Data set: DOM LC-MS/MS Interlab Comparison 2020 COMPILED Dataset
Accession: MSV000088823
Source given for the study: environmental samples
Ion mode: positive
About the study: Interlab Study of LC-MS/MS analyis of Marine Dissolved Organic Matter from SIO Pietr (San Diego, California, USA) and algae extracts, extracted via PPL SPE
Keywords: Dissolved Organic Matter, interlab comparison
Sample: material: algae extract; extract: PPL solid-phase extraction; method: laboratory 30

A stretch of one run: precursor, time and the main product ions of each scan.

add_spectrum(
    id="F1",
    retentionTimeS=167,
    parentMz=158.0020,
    mz_values=np.array([55.934, 63.002, 70.065, 78.997, 86.060, 88.968, 90.947, 95.085, 97.007, 97.064, 98.059, 98.068, 98.096, 99.080, 100.075, 106.991, 111.968, 123.080, 125.002, 125.960, 128.950, 130.007, 135.945, 140.106, 146.961, 148.018, 153.955, 158.002]),
    intensity_values=np.array([66, 13, 12, 83, 12, 13, 15, 133, 213, 13, 31, 30, 32, 36, 12, 440, 17, 12, 999, 15, 83, 13, 38, 20, 58, 25, 36, 19])
)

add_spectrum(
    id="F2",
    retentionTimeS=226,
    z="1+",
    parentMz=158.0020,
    mz_values=np.array([55.934, 63.002, 78.997, 95.085, 97.007, 100.111, 106.991, 111.968, 125.002, 128.950, 130.007, 135.945, 146.961, 148.018, 153.955, 158.002]),
    intensity_values=np.array([42, 12, 86, 24, 206, 302, 422, 10, 999, 49, 17, 22, 35, 36, 21, 23])
)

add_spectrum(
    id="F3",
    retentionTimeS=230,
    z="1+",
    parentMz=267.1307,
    mz_values=np.array([195.091, 196.094, 239.136, 244.084, 249.161, 267.131]),
    intensity_values=np.array([50, 173, 6, 21, 16, 999])
)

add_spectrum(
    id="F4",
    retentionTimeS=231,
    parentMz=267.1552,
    mz_values=np.array([72.024, 195.091, 196.094, 249.161, 267.156]),
    intensity_values=np.array([37, 135, 520, 29, 999])
)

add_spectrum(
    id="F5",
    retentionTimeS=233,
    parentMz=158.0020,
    mz_values=np.array([55.934, 78.997, 81.069, 90.947, 95.085, 97.007, 106.991, 116.106, 125.002, 128.950, 130.007, 135.945, 146.960, 148.018, 153.955, 158.002]),
    intensity_values=np.array([34, 78, 10, 10, 22, 208, 394, 94, 999, 43, 18, 20, 36, 39, 23, 18])
)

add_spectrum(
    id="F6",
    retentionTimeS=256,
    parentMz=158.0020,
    mz_values=np.array([55.934, 63.002, 78.997, 95.085, 97.007, 106.991, 125.002, 128.950, 130.007, 135.945, 146.961, 148.018, 153.955, 158.002]),
    intensity_values=np.array([30, 11, 77, 21, 203, 434, 999, 37, 17, 18, 29, 43, 16, 23])
)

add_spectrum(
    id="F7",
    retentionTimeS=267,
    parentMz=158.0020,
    mz_values=np.array([55.934, 63.002, 78.997, 95.085, 97.007, 106.991, 125.002, 128.950, 130.007, 135.945, 146.961, 148.018, 153.955, 158.002]),
    intensity_values=np.array([28, 11, 85, 20, 210, 437, 999, 33, 20, 17, 25, 44, 15, 21])
)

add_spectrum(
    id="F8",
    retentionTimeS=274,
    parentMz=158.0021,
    mz_values=np.array([55.934, 63.002, 78.997, 95.085, 97.007, 106.991, 125.002, 128.950, 130.007, 135.945, 146.960, 148.018, 153.955, 158.002]),
    intensity_values=np.array([24, 12, 73, 18, 209, 405, 999, 31, 20, 14, 23, 45, 15, 24])
)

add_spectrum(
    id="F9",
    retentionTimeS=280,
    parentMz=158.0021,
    mz_values=np.array([55.934, 63.002, 78.997, 95.085, 97.007, 106.991, 120.023, 125.002, 128.950, 130.007, 135.945, 146.960, 148.018, 153.955, 158.002]),
    intensity_values=np.array([26, 10, 78, 24, 204, 405, 10, 999, 31, 19, 14, 23, 46, 14, 21])
)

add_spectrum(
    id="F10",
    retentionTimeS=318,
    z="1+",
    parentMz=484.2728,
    mz_values=np.array([73.087, 125.096, 171.101, 189.110, 203.127, 227.126, 257.126, 259.153, 277.164, 285.123, 303.132, 439.222]),
    intensity_values=np.array([236, 117, 30, 49, 196, 100, 359, 999, 57, 102, 408, 39])
)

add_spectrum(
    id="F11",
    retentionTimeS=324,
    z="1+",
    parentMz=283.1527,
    mz_values=np.array([60.044, 71.049, 83.049, 86.096, 93.069, 95.085, 99.044, 101.059, 109.064, 109.101, 111.080, 129.054, 137.095, 145.100, 147.079, 163.111, 165.090, 167.106, 187.111, 196.094, 205.121, 207.100, 223.132, 229.121, 247.131, 251.100, 265.142, 283.150]),
    intensity_values=np.array([191, 77, 55, 133, 66, 58, 593, 307, 81, 52, 53, 99, 179, 55, 54, 88, 82, 96, 101, 146, 410, 53, 782, 86, 522, 94, 999, 599])
)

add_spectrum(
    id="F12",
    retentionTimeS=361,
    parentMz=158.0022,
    mz_values=np.array([55.934, 78.997, 95.085, 97.007, 106.991, 120.023, 125.002, 128.950, 130.007, 135.945, 146.961, 148.018, 153.955, 158.002]),
    intensity_values=np.array([22, 56, 28, 200, 321, 14, 999, 22, 28, 12, 20, 73, 14, 18])
)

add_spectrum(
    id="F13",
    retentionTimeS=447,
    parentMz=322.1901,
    mz_values=np.array([100.112, 195.091, 208.130, 209.113, 262.214, 272.199, 290.210, 304.226, 322.191]),
    intensity_values=np.array([439, 158, 105, 58, 41, 26, 671, 243, 999])
)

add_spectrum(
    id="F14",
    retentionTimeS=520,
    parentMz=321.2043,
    mz_values=np.array([81.069, 93.069, 95.049, 95.085, 105.069, 107.085, 109.064, 109.101, 119.085, 121.064, 121.100, 123.080, 125.095, 133.100, 135.080, 145.101, 149.095, 161.095, 192.138, 233.152, 243.174, 253.157, 261.184, 271.168, 289.178, 303.193, 303.242, 321.202]),
    intensity_values=np.array([179, 126, 99, 146, 103, 156, 102, 99, 123, 96, 98, 107, 120, 113, 119, 112, 100, 106, 97, 105, 156, 131, 243, 276, 866, 104, 115, 999])
)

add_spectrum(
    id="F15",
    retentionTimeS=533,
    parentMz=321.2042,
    mz_values=np.array([81.069, 83.085, 85.064, 93.069, 95.085, 107.049, 107.085, 109.064, 109.101, 111.080, 119.085, 121.100, 123.080, 133.100, 135.080, 149.095, 173.095, 183.064, 187.111, 191.106, 205.121, 243.173, 253.157, 261.183, 271.168, 289.178, 303.193, 321.202]),
    intensity_values=np.array([155, 124, 261, 155, 141, 124, 143, 125, 110, 110, 102, 109, 111, 101, 226, 100, 212, 189, 105, 150, 241, 128, 139, 192, 361, 638, 101, 999])
)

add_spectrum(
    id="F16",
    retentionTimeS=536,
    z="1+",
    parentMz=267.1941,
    mz_values=np.array([67.054, 69.070, 79.054, 81.069, 83.085, 85.101, 91.054, 93.069, 95.085, 97.101, 99.080, 105.069, 107.085, 109.101, 111.080, 113.095, 119.085, 121.101, 125.096, 133.100, 135.116, 137.095, 147.116, 151.111, 165.127, 221.189, 249.183, 267.196]),
    intensity_values=np.array([265, 386, 255, 636, 324, 312, 257, 540, 736, 274, 243, 238, 422, 538, 326, 610, 424, 502, 245, 539, 244, 315, 261, 371, 237, 721, 999, 991])
)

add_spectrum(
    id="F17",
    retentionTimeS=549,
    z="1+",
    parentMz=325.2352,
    mz_values=np.array([55.018, 67.054, 69.070, 81.069, 83.085, 85.064, 91.054, 93.069, 95.085, 99.080, 107.085, 109.101, 111.080, 119.085, 121.100, 125.095, 131.085, 133.100, 135.116, 137.095, 147.116, 149.095, 257.188, 275.199, 289.214, 293.209, 307.225, 325.233]),
    intensity_values=np.array([127, 205, 125, 273, 191, 125, 133, 187, 368, 138, 196, 238, 424, 174, 252, 151, 115, 174, 118, 154, 132, 129, 140, 350, 152, 136, 162, 999])
)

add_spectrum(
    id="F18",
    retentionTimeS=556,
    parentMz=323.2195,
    mz_values=np.array([67.054, 69.070, 79.054, 81.069, 83.085, 93.069, 95.085, 99.080, 107.085, 109.064, 109.101, 111.080, 119.085, 121.101, 123.080, 131.085, 133.100, 137.096, 145.100, 149.095, 151.111, 179.106, 227.178, 245.189, 273.183, 291.193, 305.210, 323.218]),
    intensity_values=np.array([103, 87, 89, 267, 104, 150, 135, 134, 154, 164, 188, 79, 103, 135, 110, 91, 147, 93, 83, 90, 121, 293, 79, 223, 329, 370, 151, 999])
)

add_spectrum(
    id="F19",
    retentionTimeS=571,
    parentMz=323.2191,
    mz_values=np.array([57.070, 67.054, 69.070, 79.054, 81.069, 83.085, 85.064, 93.069, 95.085, 99.080, 105.069, 107.085, 109.064, 109.101, 119.085, 121.100, 123.080, 127.075, 131.085, 133.100, 135.116, 147.116, 165.090, 211.224, 245.189, 273.183, 291.193, 323.217]),
    intensity_values=np.array([80, 106, 85, 106, 223, 106, 78, 158, 154, 186, 69, 124, 128, 80, 87, 98, 68, 89, 75, 71, 74, 78, 162, 69, 80, 173, 250, 999])
)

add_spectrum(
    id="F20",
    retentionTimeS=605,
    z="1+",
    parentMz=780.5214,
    mz_values=np.array([55.054, 57.033, 61.028, 67.053, 69.033, 69.069, 72.968, 73.027, 81.069, 83.085, 85.028, 91.038, 95.085, 97.027, 97.101, 107.084, 109.100, 121.100, 127.038, 135.115, 290.210, 308.220, 311.256, 364.246, 382.256, 600.459, 618.470, 780.522]),
    intensity_values=np.array([18, 10, 42, 25, 10, 42, 41, 33, 39, 39, 47, 45, 39, 33, 34, 17, 24, 24, 10, 22, 461, 215, 218, 86, 194, 21, 999, 839])
)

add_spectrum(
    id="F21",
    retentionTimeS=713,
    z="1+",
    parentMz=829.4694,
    mz_values=np.array([291.191, 313.272, 347.217, 353.264, 365.228, 573.228, 579.277, 591.241, 603.456, 645.460, 829.460]),
    intensity_values=np.array([304, 40, 48, 28, 122, 16, 22, 40, 999, 10, 139])
)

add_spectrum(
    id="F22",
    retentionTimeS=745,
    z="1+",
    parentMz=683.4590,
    mz_values=np.array([57.070, 73.046, 89.059, 91.057, 167.055, 225.042, 239.093, 299.060, 313.272, 335.217, 355.068, 359.027, 429.086, 507.363, 521.379, 533.378, 547.394, 629.472, 645.468, 647.482, 683.459]),
    intensity_values=np.array([13, 20, 16, 26, 15, 14, 17, 13, 13, 43, 21, 40, 30, 81, 99, 136, 45, 67, 22, 999, 518])
)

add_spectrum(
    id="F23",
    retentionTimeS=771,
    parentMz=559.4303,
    mz_values=np.array([305.207, 559.429]),
    intensity_values=np.array([339, 999])
)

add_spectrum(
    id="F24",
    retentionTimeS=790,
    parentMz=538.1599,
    mz_values=np.array([73.046, 91.057, 149.044, 167.054, 169.051, 264.267, 281.293, 282.277, 283.281, 299.060, 299.304, 300.060, 300.307, 301.057, 346.972, 361.024, 417.033, 505.102]),
    intensity_values=np.array([19, 17, 16, 37, 10, 29, 295, 999, 158, 67, 273, 32, 47, 83, 19, 12, 21, 12])
)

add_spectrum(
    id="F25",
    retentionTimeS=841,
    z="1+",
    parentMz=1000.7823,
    mz_values=np.array([73.046, 91.057, 167.054, 285.009, 299.060, 327.076, 355.068, 356.067, 357.063, 359.025, 360.026, 361.025, 383.139, 439.201, 495.263, 496.267, 551.325, 607.388, 663.450]),
    intensity_values=np.array([21, 25, 11, 21, 20, 61, 30, 12, 14, 15, 11, 11, 210, 508, 999, 11, 545, 532, 393])
)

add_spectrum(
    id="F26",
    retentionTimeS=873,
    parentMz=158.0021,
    mz_values=np.array([55.934, 56.049, 63.002, 69.070, 78.997, 86.096, 97.007, 102.054, 102.091, 106.991, 112.111, 117.959, 120.023, 125.002, 128.950, 130.007, 135.945, 146.960, 148.018, 153.955, 158.002]),
    intensity_values=np.array([27, 17, 15, 11, 87, 38, 206, 22, 10, 469, 103, 13, 19, 999, 28, 44, 14, 17, 72, 11, 25])
)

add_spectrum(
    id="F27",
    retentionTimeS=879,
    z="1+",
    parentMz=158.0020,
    mz_values=np.array([55.934, 63.002, 78.997, 86.096, 97.007, 102.054, 106.991, 111.968, 112.111, 120.023, 125.002, 128.950, 130.007, 135.945, 146.961, 148.018, 153.955, 158.002]),
    intensity_values=np.array([35, 16, 104, 23, 209, 11, 499, 12, 64, 11, 999, 47, 34, 21, 30, 64, 18, 29])
)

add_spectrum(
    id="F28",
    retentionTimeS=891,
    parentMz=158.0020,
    mz_values=np.array([55.934, 72.937, 78.997, 88.968, 90.947, 97.007, 106.991, 107.950, 111.968, 112.111, 125.002, 125.960, 128.950, 129.978, 130.007, 135.945, 146.960, 148.018, 153.955, 158.002]),
    intensity_values=np.array([88, 10, 77, 16, 22, 214, 401, 15, 30, 26, 999, 22, 107, 14, 20, 53, 89, 45, 47, 22])
)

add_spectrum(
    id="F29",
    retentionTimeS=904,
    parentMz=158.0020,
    mz_values=np.array([55.934, 72.937, 78.997, 88.968, 90.947, 97.007, 106.991, 107.950, 111.968, 112.111, 125.002, 125.960, 128.950, 129.978, 130.007, 135.945, 146.960, 148.018, 153.955, 158.002]),
    intensity_values=np.array([117, 13, 74, 22, 27, 220, 413, 21, 44, 13, 999, 29, 139, 20, 12, 68, 117, 29, 66, 19])
)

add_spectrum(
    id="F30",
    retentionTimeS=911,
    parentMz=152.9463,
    mz_values=np.array([58.065, 59.073, 70.941, 70.979, 79.054, 84.011, 88.952, 88.990, 93.069, 95.048, 102.021, 107.000, 107.085, 110.059, 111.080, 111.091, 111.968, 112.006, 120.032, 125.010, 125.059, 129.020, 129.978, 130.016, 134.059, 135.063, 135.079, 148.026]),
    intensity_values=np.array([58, 75, 135, 53, 33, 90, 91, 95, 42, 33, 382, 192, 47, 26, 25, 24, 352, 93, 227, 71, 30, 55, 250, 999, 72, 29, 33, 356])
)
